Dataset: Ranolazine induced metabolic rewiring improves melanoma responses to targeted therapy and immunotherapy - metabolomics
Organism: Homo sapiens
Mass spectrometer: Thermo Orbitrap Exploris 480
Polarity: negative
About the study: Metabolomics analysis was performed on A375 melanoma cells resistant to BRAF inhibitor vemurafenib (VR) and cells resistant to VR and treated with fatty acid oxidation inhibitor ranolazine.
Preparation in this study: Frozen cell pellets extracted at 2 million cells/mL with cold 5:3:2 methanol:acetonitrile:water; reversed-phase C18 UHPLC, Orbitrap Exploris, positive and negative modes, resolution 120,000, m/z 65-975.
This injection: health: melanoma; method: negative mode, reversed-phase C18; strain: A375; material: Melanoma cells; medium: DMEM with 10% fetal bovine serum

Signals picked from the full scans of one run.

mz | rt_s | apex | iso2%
476.876 | 132 | 3.1e5 | -
426.877 | 132 | 3.1e5 | -
353.207 | 132 | 2.9e5 | -
318.905 | 132 | 2.9e5 | -
412.171 | 132 | 2.8e5 | -
432.868 | 132 | 2.7e5 | -
507.166 | 132 | 2.3e5 | -
488.895 | 132 | 2.3e5 | -
381.241 | 132 | 1.8e5 | -
491.869 | 132 | 1.8e5 | -
493.867 | 132 | 1.6e5 | -
490.892 | 132 | 1.6e5 | -
316.908 | 132 | 1.5e5 | -
478.873 | 132 | 1.4e5 | -
535.274 | 132 | 1.2e5 | -
320.902 | 132 | 1.2e5 | -
381.259 | 132 | 9.0e4 | -
361.259 | 132 | 7.5e4 | -
486.898 | 132 | 7.5e4 | -
398.258 | 132 | 6.5e4 | -
353.215 | 132 | 5.4e4 | -
422.266 | 132 | 5.2e4 | -
421.281 | 133 | 2.0e5 | -
256.846 | 133 | 1.1e5 | -
355.089 | 133 | 8.7e4 | -
815.487 | 133 | 8.5e4 | -
103.040 | 133 | 7.9e4 | -
522.391 | 133 | 7.1e4 | -
117.929 | 133 | 7.1e5 | -
132.900 | 133 | 1.6e5 | -
531.248 | 133 | 1.1e5 | -
526.257 | 133 | 9.9e4 | -
566.347 | 133 | 7.9e4 | -
422.303 | 133 | 7.7e4 | -
225.150 | 133 | 3.0e5 | -
413.166 | 133 | 1.7e5 | -
329.233 | 133 | 1.6e5 | -
377.254 | 133 | 1.0e5 | -
343.249 | 133 | 1.0e5 | -
121.944 | 133 | 7.3e4 | -
99.009 | 133 | 6.4e4 | -
422.151 | 133 | 6.3e4 | -
399.312 | 133 | 5.5e4 | -
645.451 | 133 | 5.4e4 | -
343.267 | 133 | 6.3e5 | -
403.325 | 133 | 6.3e5 | -
449.295 | 133 | 5.9e5 | -
417.268 | 133 | 5.6e5 | -
315.254 | 133 | 5.6e5 | -
391.289 | 133 | 5.3e5 | -
306.197 | 133 | 4.9e5 | -
307.194 | 133 | 4.8e5 | -
403.270 | 133 | 4.4e5 | -
315.075 | 133 | 4.3e5 | -
687.579 | 133 | 3.5e5 | -
579.357 | 133 | 3.4e5 | -
135.895 | 133 | 2.9e5 | -
426.188 | 133 | 2.9e5 | -
617.482 | 133 | 2.7e5 | -
580.361 | 133 | 2.2e5 | -
389.296 | 133 | 2.1e5 | -
381.195 | 133 | 2.1e5 | -
611.402 | 133 | 2.0e5 | -
527.253 | 133 | 1.9e5 | -
256.236 | 133 | 1.9e5 | -
325.257 | 133 | 1.7e5 | -
513.238 | 133 | 1.3e5 | -
93.824 | 133 | 1.3e5 | -
359.244 | 133 | 1.3e5 | -
281.249 | 133 | 1.2e5 | -
270.216 | 133 | 1.0e5 | -
345.283 | 133 | 9.7e4 | -
786.673 | 133 | 9.5e4 | -
521.258 | 133 | 9.2e4 | -
269.249 | 133 | 9.2e4 | -
134.047 | 133 | 9.1e4 | -
341.252 | 133 | 8.9e4 | -
101.061 | 133 | 8.0e4 | -
589.469 | 133 | 8.0e4 | -
551.363 | 133 | 7.9e4 | -
831.676 | 133 | 7.7e4 | -
779.590 | 133 | 7.6e4 | -
495.300 | 133 | 6.3e4 | -
614.563 | 133 | 5.8e4 | -
160.936 | 134 | 4.0e5 | -
314.078 | 134 | 3.8e5 | -
297.047 | 134 | 3.2e5 | -
405.304 | 134 | 3.1e5 | -
346.260 | 134 | 2.8e5 | -
438.253 | 134 | 2.6e5 | -
385.260 | 134 | 2.5e5 | -
761.954 | 134 | 2.4e5 | -
332.244 | 134 | 2.2e5 | -
431.320 | 134 | 9.2e4 | -
379.226 | 134 | 7.6e4 | -
185.118 | 134 | 6.4e4 | -
453.260 | 134 | 5.9e4 | -
669.298 | 134 | 5.4e4 | -
299.223 | 134 | 3.8e5 | -
587.472 | 134 | 1.9e5 | -
389.338 | 134 | 1.0e5 | -
563.380 | 134 | 7.0e4 | -
765.472 | 134 | 6.9e4 | -
408.287 | 134 | 6.2e4 | -
524.278 | 134 | 4.8e5 | -
389.255 | 134 | 3.3e5 | -
611.037 | 134 | 2.0e5 | -
389.331 | 134 | 1.6e5 | -
392.292 | 134 | 1.2e5 | -
521.220 | 134 | 9.1e4 | -
194.906 | 134 | 7.4e4 | -
168.989 | 134 | 5.6e4 | -
841.503 | 134 | 1.5e5 | -
615.012 | 134 | 1.3e5 | -
420.153 | 134 | 1.3e5 | -
325.239 | 135 | 1.6e5 | -
115.076 | 135 | 7.8e4 | -
495.318 | 135 | 6.4e4 | -
389.326 | 135 | 4.0e5 | -
597.368 | 135 | 2.3e5 | -
451.151 | 135 | 2.0e5 | -
97.328 | 135 | 1.9e5 | -
451.307 | 135 | 9.9e4 | -
747.939 | 135 | 9.1e4 | -
129.092 | 135 | 7.4e4 | -
663.488 | 135 | 6.9e4 | -
849.549 | 135 | 6.2e4 | -
791.487 | 135 | 6.2e5 | -
867.519 | 135 | 5.8e5 | 25
579.412 | 135 | 2.8e5 | -
915.597 | 135 | 2.5e5 | -
297.280 | 135 | 1.1e5 | -
267.197 | 135 | 1.1e5 | -
596.348 | 135 | 7.5e4 | -
113.024 | 135 | 6.6e4 | -
253.142 | 135 | 3.8e5 | -
239.126 | 135 | 3.2e5 | -
344.271 | 135 | 1.6e5 | -
378.301 | 135 | 1.2e5 | -
470.286 | 135 | 8.9e4 | -
586.531 | 135 | 6.6e4 | -
149.994 | 135 | 5.7e4 | -
760.512 | 136 | 8.8e4 | -
425.277 | 136 | 8.0e4 | -
521.397 | 136 | 1.3e5 | -
93.824 | 136 | 9.9e4 | -
817.503 | 136 | 7.2e5 | -
367.215 | 136 | 6.6e5 | -
389.292 | 136 | 5.7e5 | -
707.401 | 136 | 4.8e5 | -
761.534 | 136 | 4.7e5 | -
887.566 | 136 | 4.6e5 | -
287.223 | 136 | 3.7e5 | -
383.280 | 136 | 2.4e5 | -
526.203 | 136 | 2.2e5 | -
843.519 | 136 | 1.9e5 | -
762.456 | 136 | 1.8e5 | -
754.946 | 136 | 1.4e5 | -
699.892 | 136 | 1.1e5 | -
381.259 | 136 | 1.0e5 | -
677.391 | 136 | 9.4e4 | -
786.529 | 136 | 8.4e4 | -
548.238 | 136 | 7.9e4 | -
422.303 | 136 | 7.5e4 | -
703.596 | 136 | 7.5e4 | -
393.296 | 136 | 6.7e4 | -
472.267 | 136 | 5.9e4 | -
342.178 | 137 | 2.9e5 | -
615.360 | 137 | 1.4e5 | -
417.286 | 137 | 9.3e4 | -
340.239 | 137 | 9.3e4 | -
422.258 | 137 | 8.1e4 | -
589.469 | 137 | 7.6e4 | -
786.673 | 137 | 7.3e4 | -
327.254 | 137 | 4.6e5 | -
706.900 | 137 | 5.9e5 | -
471.264 | 137 | 4.6e5 | -
389.296 | 137 | 2.0e5 | -
755.448 | 137 | 8.8e4 | -
788.545 | 137 | 7.4e4 | -
437.291 | 137 | 6.6e4 | -
74.025 | 137 | 6.4e4 | -
500.278 | 137 | 4.4e5 | -
180.034 | 137 | 2.6e5 | -
805.486 | 137 | 2.5e5 | -
243.197 | 137 | 2.0e5 | -
404.292 | 137 | 1.9e5 | -
339.254 | 137 | 1.9e5 | -
97.328 | 137 | 1.6e5 | -
166.994 | 137 | 1.5e5 | -
779.471 | 137 | 1.4e5 | -
760.946 | 137 | 1.3e5 | -
472.258 | 137 | 1.3e5 | -
676.889 | 137 | 1.1e5 | -
187.098 | 137 | 9.5e4 | -
256.846 | 137 | 9.3e4 | -
431.348 | 137 | 6.5e4 | -
315.145 | 137 | 5.5e4 | -
469.282 | 138 | 4.1e5 | -
444.246 | 138 | 3.9e5 | -
